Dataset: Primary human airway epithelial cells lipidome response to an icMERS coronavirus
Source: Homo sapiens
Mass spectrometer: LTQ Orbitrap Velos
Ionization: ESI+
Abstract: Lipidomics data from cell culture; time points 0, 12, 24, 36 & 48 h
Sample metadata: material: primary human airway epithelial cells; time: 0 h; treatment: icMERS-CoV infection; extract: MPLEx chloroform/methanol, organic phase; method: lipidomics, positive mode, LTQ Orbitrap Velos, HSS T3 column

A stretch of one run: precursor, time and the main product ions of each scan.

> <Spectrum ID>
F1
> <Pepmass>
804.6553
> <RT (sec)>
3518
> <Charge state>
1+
* 184.0776 <32%>
* 185.0210 <6%>
* 605.7489 <41%>
* 618.7751 <6%>
* 619.6971 <100%>
* 663.7590 <60%>
* 716.7095 <6%>
* 742.1321 <8%>
* 745.8038 <25%>
* 746.8124 <26%>
* 761.8525 <7%>
* 769.8619 <8%>
* 786.8459 <24%>
* 787.7021 <15%>
//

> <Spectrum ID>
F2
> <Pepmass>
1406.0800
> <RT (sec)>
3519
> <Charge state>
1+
* 339.2937 <15%>
* 340.3349 <10%>
* 364.2804 <35%>
* 365.3132 <21%>
* 390.3195 <7%>
* 561.6636 <9%>
* 562.6785 <13%>
* 563.6067 <7%>
* 702.6073 <64%>
* 703.6482 <100%>
* 704.7289 <59%>
* 925.0654 <7%>
* 925.9253 <20%>
* 926.9879 <24%>
//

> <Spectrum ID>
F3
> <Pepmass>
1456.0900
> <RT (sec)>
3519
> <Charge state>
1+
* 363.3505 <9%>
* 364.3224 <20%>
* 390.4272 <42%>
* 391.3375 <25%>
* 702.7034 <24%>
* 703.6879 <39%>
* 704.7147 <22%>
* 752.6669 <57%>
* 753.7408 <100%>
* 754.7106 <63%>
* 952.0209 <11%>
* 953.0599 <16%>
* 976.0504 <11%>
* 976.9612 <15%>
//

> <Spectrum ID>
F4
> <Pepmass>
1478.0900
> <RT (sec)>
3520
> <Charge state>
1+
* 363.3284 <11%>
* 364.3297 <21%>
* 390.3072 <33%>
* 585.5344 <13%>
* 611.7440 <11%>
* 708.7465 <8%>
* 726.6660 <72%>
* 732.7576 <9%>
* 751.7656 <5%>
* 752.7106 <100%>
* 774.6766 <9%>
* 775.6492 <18%>
* 776.7448 <16%>
* 974.8997 <45%>
//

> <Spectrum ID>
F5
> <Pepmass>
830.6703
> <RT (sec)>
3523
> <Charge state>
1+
* 184.0697 <24%>
* 185.0570 <5%>
* 468.4772 <7%>
* 631.6968 <9%>
* 645.7162 <100%>
* 689.7999 <53%>
* 753.8295 <4%>
* 770.8970 <5%>
* 771.6943 <15%>
* 772.8617 <10%>
* 774.4551 <4%>
* 787.8179 <4%>
* 812.6174 <16%>
* 813.3846 <5%>
//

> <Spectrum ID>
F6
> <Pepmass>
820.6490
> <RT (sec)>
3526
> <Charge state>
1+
* 183.9908 <21%>
* 184.9831 <4%>
* 634.7820 <3%>
* 635.7031 <21%>
* 679.6366 <100%>
* 761.6597 <9%>
* 762.7415 <9%>
* 777.7360 <8%>
* 802.7736 <13%>
//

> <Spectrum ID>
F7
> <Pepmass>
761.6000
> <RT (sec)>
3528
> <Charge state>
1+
* 184.0293 <100%>
* 185.0180 <19%>
* 186.0486 <7%>
* 364.4169 <4%>
* 620.7767 <6%>
* 702.6812 <9%>
* 703.7177 <60%>
* 743.8330 <15%>
//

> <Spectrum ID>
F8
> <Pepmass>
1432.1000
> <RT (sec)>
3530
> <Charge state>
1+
* 339.3923 <17%>
* 340.3843 <15%>
* 364.3775 <24%>
* 390.3486 <42%>
* 391.3434 <22%>
* 563.6276 <16%>
* 702.7084 <31%>
* 703.7572 <50%>
* 704.7776 <30%>
* 728.6967 <55%>
* 729.8073 <100%>
* 730.7914 <43%>
* 951.9163 <25%>
* 953.0286 <33%>
//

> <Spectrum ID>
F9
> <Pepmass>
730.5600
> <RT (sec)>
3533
* 184.0730 <8%>
* 292.2998 <3%>
* 293.3021 <5%>
* 339.2888 <68%>
* 340.2921 <100%>
* 341.2948 <54%>
* 390.2755 <11%>
* 391.2793 <18%>
* 392.2821 <10%>
//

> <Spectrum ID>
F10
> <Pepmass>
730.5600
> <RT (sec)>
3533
* 339.3192 <17%>
* 340.3059 <23%>
* 341.2927 <8%>
* 390.3237 <77%>
* 391.2986 <100%>
* 392.2910 <39%>
* 711.6620 <26%>
* 712.6770 <21%>
//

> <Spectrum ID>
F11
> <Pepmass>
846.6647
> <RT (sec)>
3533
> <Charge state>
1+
* 659.8335 <15%>
* 660.8702 <11%>
* 661.7195 <100%>
* 786.6757 <10%>
* 787.8365 <4%>
* 788.7731 <24%>
* 828.8346 <5%>
//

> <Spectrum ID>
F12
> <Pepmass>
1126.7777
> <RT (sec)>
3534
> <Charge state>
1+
* 498.4482 <63%>
* 622.7260 <14%>
* 627.8612 <7%>
* 640.7997 <100%>
* 654.1725 <10%>
* 659.7802 <7%>
* 802.8726 <16%>
* 828.9545 <14%>
* 938.8579 <8%>
* 964.9749 <44%>
* 970.9434 <15%>
* 997.7408 <8%>
* 1080.7957 <7%>
* 1109.0038 <40%>
//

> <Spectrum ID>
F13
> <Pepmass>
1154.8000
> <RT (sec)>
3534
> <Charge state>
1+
* 409.3835 <20%>
* 552.4558 <17%>
* 649.8083 <18%>
* 650.7635 <20%>
* 666.9719 <35%>
* 667.8572 <59%>
* 668.9338 <50%>
* 688.0992 <18%>
* 830.9083 <27%>
* 974.4727 <22%>
* 992.9769 <100%>
* 1101.0734 <25%>
* 1137.1418 <66%>
* 1138.2269 <22%>
//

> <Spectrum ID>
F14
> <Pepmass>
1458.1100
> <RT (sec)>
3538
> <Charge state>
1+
* 339.2553 <14%>
* 340.3490 <10%>
* 390.3141 <40%>
* 391.2966 <28%>
* 392.3459 <7%>
* 587.6959 <11%>
* 588.6813 <15%>
* 589.6734 <7%>
* 728.6748 <63%>
* 729.6689 <100%>
* 730.6710 <50%>
* 977.0929 <7%>
* 978.1135 <17%>
* 978.9606 <26%>
//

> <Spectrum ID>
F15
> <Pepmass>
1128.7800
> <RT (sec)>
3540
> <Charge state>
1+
* 498.4608 <71%>
* 499.5408 <44%>
* 553.6287 <24%>
* 641.4693 <100%>
* 642.9755 <35%>
* 811.0297 <29%>
* 883.0736 <11%>
* 964.9006 <19%>
* 966.9578 <61%>
* 1055.0837 <22%>
* 1066.6584 <23%>
* 1069.1610 <22%>
* 1093.4043 <29%>
* 1111.2098 <55%>
//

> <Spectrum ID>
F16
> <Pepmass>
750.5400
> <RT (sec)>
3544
* 95.0855 <4%>
* 120.9660 <27%>
* 121.1011 <3%>
* 145.9976 <8%>
* 164.0081 <73%>
* 184.0731 <4%>
* 305.2835 <10%>
* 412.2582 <6%>
* 441.2375 <16%>
* 587.5390 <27%>
* 609.5209 <26%>
* 627.5319 <3%>
* 707.4980 <100%>
* 750.5401 <33%>
//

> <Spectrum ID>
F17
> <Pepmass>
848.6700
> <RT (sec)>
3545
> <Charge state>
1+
* 184.1752 <29%>
* 575.8427 <8%>
* 662.6102 <10%>
* 663.9941 <27%>
* 665.6993 <33%>
* 707.8198 <10%>
* 762.7407 <10%>
* 763.7426 <13%>
* 788.6646 <83%>
* 789.6847 <100%>
* 790.7129 <65%>
* 813.0608 <9%>
* 830.6703 <56%>
* 831.6921 <25%>
//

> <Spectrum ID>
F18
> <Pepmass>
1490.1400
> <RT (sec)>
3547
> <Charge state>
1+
* 577.5208 <9%>
* 603.7350 <12%>
* 719.8334 <11%>
* 728.7322 <18%>
* 744.7410 <13%>
* 746.8146 <22%>
* 750.7869 <25%>
* 761.5215 <9%>
* 762.6582 <93%>
* 788.8360 <100%>
* 789.6425 <7%>
* 856.0315 <13%>
* 1009.8733 <7%>
* 1045.0668 <10%>
//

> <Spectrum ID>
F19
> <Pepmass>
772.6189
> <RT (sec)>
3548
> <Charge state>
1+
* 184.0339 <100%>
* 184.8498 <3%>
* 629.6645 <4%>
* 630.6567 <12%>
* 631.6560 <46%>
//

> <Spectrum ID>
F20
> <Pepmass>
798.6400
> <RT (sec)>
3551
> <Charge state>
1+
* 184.0319 <37%>
* 655.7551 <7%>
* 656.7764 <13%>
* 657.6942 <100%>
* 658.3414 <4%>
//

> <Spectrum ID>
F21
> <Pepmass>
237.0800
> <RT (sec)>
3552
* 116.9680 <50%>
* 134.9785 <8%>
* 195.0359 <100%>
* 237.0828 <14%>
//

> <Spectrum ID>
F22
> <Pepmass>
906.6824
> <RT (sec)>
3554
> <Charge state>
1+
* 117.1386 <25%>
* 118.1422 <5%>
* 124.9999 <3%>
* 184.0731 <100%>
* 185.0764 <11%>
* 302.0103 <4%>
* 320.1601 <5%>
* 504.3429 <4%>
//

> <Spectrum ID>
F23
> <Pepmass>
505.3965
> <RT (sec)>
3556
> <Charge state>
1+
* 281.2667 <5%>
* 283.1162 <9%>
* 364.4264 <6%>
* 407.4459 <5%>
* 417.2983 <7%>
* 429.4767 <5%>
* 445.5129 <7%>
* 446.4203 <13%>
* 447.4887 <16%>
* 449.4694 <6%>
* 487.5423 <100%>
* 488.3412 <10%>
* 496.3040 <5%>
* 497.0561 <12%>
//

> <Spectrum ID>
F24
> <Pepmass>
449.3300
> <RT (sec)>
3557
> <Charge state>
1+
* 151.0264 <15%>
* 165.1644 <22%>
* 197.1783 <100%>
* 251.0080 <14%>
* 290.1679 <22%>
* 291.2895 <89%>
* 307.2929 <16%>
* 309.3792 <20%>
* 323.4024 <16%>
* 351.7207 <23%>
* 389.4189 <35%>
* 391.4666 <69%>
* 432.4983 <48%>
* 433.3549 <41%>
//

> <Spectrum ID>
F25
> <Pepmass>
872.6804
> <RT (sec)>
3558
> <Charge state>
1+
* 184.0439 <7%>
* 504.4675 <4%>
* 588.4150 <6%>
* 685.8484 <4%>
* 686.9554 <9%>
* 687.7915 <100%>
* 689.0125 <3%>
* 812.7344 <45%>
* 813.7864 <23%>
* 814.7817 <50%>
* 815.8762 <7%>
* 853.8817 <6%>
* 854.8741 <27%>
* 855.7325 <6%>
//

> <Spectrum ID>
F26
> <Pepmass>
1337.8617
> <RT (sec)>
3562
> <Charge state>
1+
* 342.2129 <24%>
* 509.5399 <18%>
* 630.8390 <49%>
* 811.9469 <34%>
* 815.0308 <36%>
* 837.9779 <61%>
* 864.8679 <100%>
* 971.8824 <45%>
* 1048.5231 <17%>
* 1133.2045 <38%>
* 1134.9668 <70%>
* 1176.1083 <49%>
* 1293.9863 <46%>
* 1320.0797 <43%>
//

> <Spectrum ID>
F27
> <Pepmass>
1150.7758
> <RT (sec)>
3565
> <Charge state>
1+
* 280.2660 <18%>
* 570.6441 <18%>
* 631.0728 <17%>
* 646.8829 <77%>
* 664.9276 <78%>
* 826.9425 <43%>
* 987.8396 <16%>
* 989.0095 <100%>
* 1091.1910 <27%>
* 1092.9432 <20%>
* 1115.2988 <24%>
* 1132.1559 <20%>
* 1133.1328 <23%>
* 1135.1356 <17%>
//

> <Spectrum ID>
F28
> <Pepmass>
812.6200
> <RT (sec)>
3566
* 184.0929 <100%>
* 185.0959 <6%>
* 627.6792 <5%>
* 628.7032 <6%>
* 629.7076 <8%>
* 725.7335 <3%>
* 752.6886 <32%>
* 753.6768 <54%>
* 754.6083 <3%>
* 794.8628 <11%>
//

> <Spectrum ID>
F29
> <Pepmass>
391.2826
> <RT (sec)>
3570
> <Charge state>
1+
* 95.0854 <4%>
* 109.1010 <3%>
* 292.2994 <55%>
* 293.3026 <100%>
* 391.2786 <33%>
//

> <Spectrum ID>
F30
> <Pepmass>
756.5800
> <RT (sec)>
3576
* 365.3753 <16%>
* 366.3632 <29%>
* 367.3537 <20%>
* 390.3459 <66%>
* 391.3270 <100%>
* 392.3023 <53%>
* 615.6258 <3%>
* 697.6251 <4%>
* 737.7756 <5%>
* 738.7080 <36%>
//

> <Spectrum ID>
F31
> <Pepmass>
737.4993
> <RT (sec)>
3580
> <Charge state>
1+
* 184.0731 <12%>
* 185.0772 <4%>
* 292.2994 <100%>
* 293.3029 <31%>
//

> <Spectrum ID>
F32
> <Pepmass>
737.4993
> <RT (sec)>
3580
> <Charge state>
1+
* 184.0294 <14%>
* 185.1133 <6%>
* 292.3350 <100%>
* 293.3457 <27%>
* 294.3388 <4%>
* 446.4195 <5%>
* 639.7111 <3%>
* 679.6421 <7%>
* 693.8604 <3%>
* 702.7607 <7%>
* 719.0281 <7%>
* 719.7079 <8%>
* 720.7640 <3%>
//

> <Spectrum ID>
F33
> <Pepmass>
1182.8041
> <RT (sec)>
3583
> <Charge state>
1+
* 300.3508 <18%>
* 392.2021 <15%>
* 678.9231 <51%>
* 696.8732 <78%>
* 698.0574 <17%>
* 858.8940 <29%>
* 870.7775 <15%>
* 944.9254 <21%>
* 1020.8817 <100%>
* 1068.2373 <26%>
* 1106.9972 <27%>
* 1121.6045 <21%>
* 1161.4064 <37%>
* 1165.1981 <71%>
//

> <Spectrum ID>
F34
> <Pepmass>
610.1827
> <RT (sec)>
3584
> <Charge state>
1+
* 149.0449 <21%>
* 167.0554 <9%>
* 221.0845 <29%>
* 225.0429 <4%>
* 239.0951 <21%>
* 281.0512 <14%>
* 285.0096 <42%>
* 299.0617 <28%>
* 344.9767 <8%>
* 355.0699 <100%>
* 400.9846 <12%>
* 415.0366 <11%>
* 418.9951 <12%>
//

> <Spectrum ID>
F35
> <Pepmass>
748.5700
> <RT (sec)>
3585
* 184.1011 <12%>
* 605.6906 <8%>
* 606.7420 <15%>
* 607.6744 <100%>
* 608.4506 <4%>
//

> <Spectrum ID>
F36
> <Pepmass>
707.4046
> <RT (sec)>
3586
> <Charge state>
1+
* 184.0667 <23%>
* 322.0640 <32%>
* 333.3493 <24%>
* 351.4069 <100%>
* 467.3484 <4%>
* 565.7475 <7%>
* 587.6930 <7%>
* 609.6478 <16%>
* 688.7738 <10%>
* 690.3353 <57%>
//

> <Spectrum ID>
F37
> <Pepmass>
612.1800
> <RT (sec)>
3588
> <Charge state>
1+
* 149.0446 <24%>
* 221.0840 <30%>
* 239.0946 <19%>
* 281.0506 <12%>
* 285.0090 <31%>
* 286.0093 <14%>
* 287.0062 <21%>
* 299.0612 <23%>
* 301.0585 <15%>
* 355.0695 <66%>
* 356.0697 <45%>
* 357.0669 <100%>
* 417.0340 <13%>
* 420.9923 <12%>
//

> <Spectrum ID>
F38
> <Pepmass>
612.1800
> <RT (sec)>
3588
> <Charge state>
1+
* 221.1412 <4%>
* 281.0930 <5%>
* 283.0541 <4%>
* 355.1407 <58%>
* 356.1373 <41%>
* 357.1367 <100%>
* 373.1627 <5%>
* 579.1984 <8%>
* 595.1932 <4%>
//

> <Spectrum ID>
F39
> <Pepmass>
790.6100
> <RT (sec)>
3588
* 184.0836 <52%>
* 185.0770 <15%>
* 186.1180 <5%>
* 605.7184 <100%>
* 606.4702 <4%>
//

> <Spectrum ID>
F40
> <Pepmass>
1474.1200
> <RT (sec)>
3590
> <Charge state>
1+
* 364.4462 <4%>
* 390.3400 <5%>
* 392.4133 <3%>
* 587.7293 <4%>
* 605.6830 <100%>
* 728.6895 <48%>
* 746.6932 <54%>
* 968.9786 <6%>
* 995.1017 <5%>
* 996.9690 <5%>
//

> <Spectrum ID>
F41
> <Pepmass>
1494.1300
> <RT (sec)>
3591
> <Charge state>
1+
* 605.7242 <61%>
* 606.6919 <100%>
* 607.7032 <48%>
* 746.6331 <35%>
* 747.7124 <58%>
* 748.7037 <30%>
//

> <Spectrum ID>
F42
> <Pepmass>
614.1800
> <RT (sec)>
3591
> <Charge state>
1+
* 149.0447 <29%>
* 221.0843 <25%>
* 223.0804 <28%>
* 239.0949 <17%>
* 241.0912 <18%>
* 285.0092 <24%>
* 286.0090 <20%>
* 287.0066 <50%>
* 301.0587 <28%>
* 355.0693 <19%>
* 356.0699 <28%>
* 357.0670 <100%>
* 358.0672 <47%>
* 359.0650 <55%>
//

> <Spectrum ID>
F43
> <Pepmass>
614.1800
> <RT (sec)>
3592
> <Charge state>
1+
* 221.1419 <3%>
* 223.0723 <4%>
* 283.1793 <4%>
* 355.1534 <24%>
* 356.1508 <34%>
* 357.1372 <100%>
* 358.1450 <57%>
* 359.1462 <67%>
* 373.1815 <5%>
* 375.2099 <4%>
* 581.2356 <10%>
* 597.3905 <6%>
//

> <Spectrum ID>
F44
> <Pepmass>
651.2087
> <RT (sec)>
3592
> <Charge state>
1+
* 255.2505 <11%>
* 312.1829 <18%>
* 411.4613 <10%>
* 480.6683 <14%>
* 537.4885 <11%>
* 590.6141 <24%>
* 593.6531 <18%>
* 595.4957 <38%>
* 615.6137 <11%>
* 619.6436 <12%>
* 620.7665 <10%>
* 632.7796 <89%>
* 633.7859 <100%>
* 634.7118 <21%>
//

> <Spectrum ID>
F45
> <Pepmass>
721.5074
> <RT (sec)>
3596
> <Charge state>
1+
* 184.0729 <100%>
* 185.0767 <16%>
* 186.0778 <3%>
* 280.2991 <15%>
* 294.3144 <8%>
* 551.3280 <3%>
//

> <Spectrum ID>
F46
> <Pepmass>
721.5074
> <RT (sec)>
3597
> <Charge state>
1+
* 184.0582 <53%>
* 185.0491 <10%>
* 294.3264 <4%>
* 579.7172 <4%>
* 580.6515 <32%>
* 581.6298 <11%>
* 607.4995 <9%>
* 663.5570 <100%>
* 664.5837 <19%>
* 703.7965 <4%>
* 704.8146 <8%>
* 705.6023 <11%>
//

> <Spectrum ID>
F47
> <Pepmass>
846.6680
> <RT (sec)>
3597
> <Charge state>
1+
* 110.0966 <4%>
* 124.9996 <4%>
* 184.0730 <100%>
* 184.1689 <14%>
* 283.2630 <10%>
* 309.2784 <8%>
//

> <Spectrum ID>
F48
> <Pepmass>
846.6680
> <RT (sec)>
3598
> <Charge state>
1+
* 184.0598 <9%>
* 283.2725 <3%>
* 309.3417 <4%>
* 659.8822 <8%>
* 660.7484 <13%>
* 661.7341 <100%>
* 663.5974 <3%>
* 705.7019 <10%>
* 787.7217 <7%>
* 788.8303 <4%>
* 828.7649 <13%>
* 829.8636 <4%>
//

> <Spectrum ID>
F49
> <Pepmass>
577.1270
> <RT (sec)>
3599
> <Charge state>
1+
* 221.0651 <58%>
* 239.2817 <11%>
* 264.2686 <66%>
* 265.2722 <27%>
* 281.0370 <35%>
* 295.0756 <9%>
* 341.3210 <9%>
* 355.0904 <64%>
* 415.0789 <40%>
* 489.1594 <34%>
* 546.7936 <12%>
* 558.6385 <100%>
* 559.6236 <73%>
* 560.6356 <10%>
//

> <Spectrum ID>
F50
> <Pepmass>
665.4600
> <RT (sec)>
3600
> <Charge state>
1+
* 440.2069 <9%>
* 441.2092 <9%>
* 495.2635 <13%>
* 496.2683 <66%>
* 497.2713 <92%>
* 551.3264 <4%>
* 552.3303 <43%>
* 553.3337 <100%>
* 608.3922 <8%>
* 609.3963 <35%>
* 665.4603 <3%>
//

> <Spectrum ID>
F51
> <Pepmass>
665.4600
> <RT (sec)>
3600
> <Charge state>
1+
* 552.4803 <7%>
* 553.4368 <14%>
* 608.5848 <32%>
* 609.4865 <100%>
* 610.1254 <5%>
//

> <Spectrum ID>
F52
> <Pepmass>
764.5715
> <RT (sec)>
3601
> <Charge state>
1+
* 184.1056 <27%>
* 185.1100 <9%>
* 264.2729 <48%>
* 584.6719 <100%>
* 586.7612 <22%>
* 602.6974 <24%>
* 608.5853 <5%>
* 609.6144 <6%>
* 623.7271 <9%>
* 663.5696 <44%>
* 664.5883 <37%>
* 665.5927 <79%>
* 720.7035 <7%>
* 746.8232 <5%>
//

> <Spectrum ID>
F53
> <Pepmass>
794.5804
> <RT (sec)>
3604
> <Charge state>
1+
* 120.9660 <55%>
* 145.9986 <4%>
* 164.0078 <100%>
* 184.0730 <38%>
* 439.1758 <5%>
* 441.2350 <7%>
* 496.2425 <6%>
* 605.5240 <5%>
* 606.5279 <6%>
* 607.3710 <5%>
* 631.5654 <72%>
* 653.5459 <92%>
* 670.6083 <17%>
* 751.5292 <17%>
//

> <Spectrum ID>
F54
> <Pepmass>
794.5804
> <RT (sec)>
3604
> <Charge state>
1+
* 631.7472 <6%>
* 653.6576 <54%>
* 663.6587 <6%>
* 670.7113 <15%>
* 671.7653 <5%>
* 735.7264 <7%>
* 751.6511 <100%>
//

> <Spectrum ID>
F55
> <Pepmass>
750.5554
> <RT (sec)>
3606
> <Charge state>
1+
* 186.0829 <4%>
* 361.4267 <8%>
* 390.4302 <29%>
* 393.4520 <4%>
* 606.6879 <10%>
* 607.6481 <32%>
* 608.9495 <24%>
* 609.7271 <92%>
* 627.0605 <10%>
* 651.9880 <4%>
* 663.6660 <100%>
* 707.6918 <66%>
* 708.5238 <10%>
* 732.6711 <6%>
//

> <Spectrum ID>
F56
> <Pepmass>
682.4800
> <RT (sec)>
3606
* 272.2556 <8%>
* 311.3714 <10%>
* 347.3724 <14%>
* 367.4076 <13%>
* 428.4791 <6%>
* 436.4534 <6%>
* 492.5101 <8%>
* 537.7999 <9%>
* 562.6276 <11%>
* 584.8088 <10%>
* 622.6859 <12%>
* 663.8482 <22%>
* 664.9579 <97%>
* 665.7538 <100%>
//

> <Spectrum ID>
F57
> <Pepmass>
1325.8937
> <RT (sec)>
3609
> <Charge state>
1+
* 439.2971 <5%>
* 495.4238 <22%>
* 551.3652 <26%>
* 607.4276 <33%>
* 663.5065 <100%>
//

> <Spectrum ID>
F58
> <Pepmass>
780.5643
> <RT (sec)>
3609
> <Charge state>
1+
* 388.4719 <5%>
* 390.3532 <100%>
* 391.3734 <52%>
* 392.2496 <7%>
* 416.4402 <4%>
* 639.7719 <25%>
* 663.6667 <6%>
* 664.5359 <3%>
* 665.4825 <4%>
* 736.7686 <4%>
* 762.7510 <21%>
//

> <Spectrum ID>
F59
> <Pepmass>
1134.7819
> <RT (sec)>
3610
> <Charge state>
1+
* 630.5793 <100%>
* 646.7446 <40%>
* 648.7173 <91%>
* 768.6158 <41%>
* 973.1217 <12%>
* 1117.0453 <43%>
* 1118.4062 <32%>
//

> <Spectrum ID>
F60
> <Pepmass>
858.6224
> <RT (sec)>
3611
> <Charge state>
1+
* 195.0515 <36%>
* 196.2027 <100%>
* 673.7789 <19%>
//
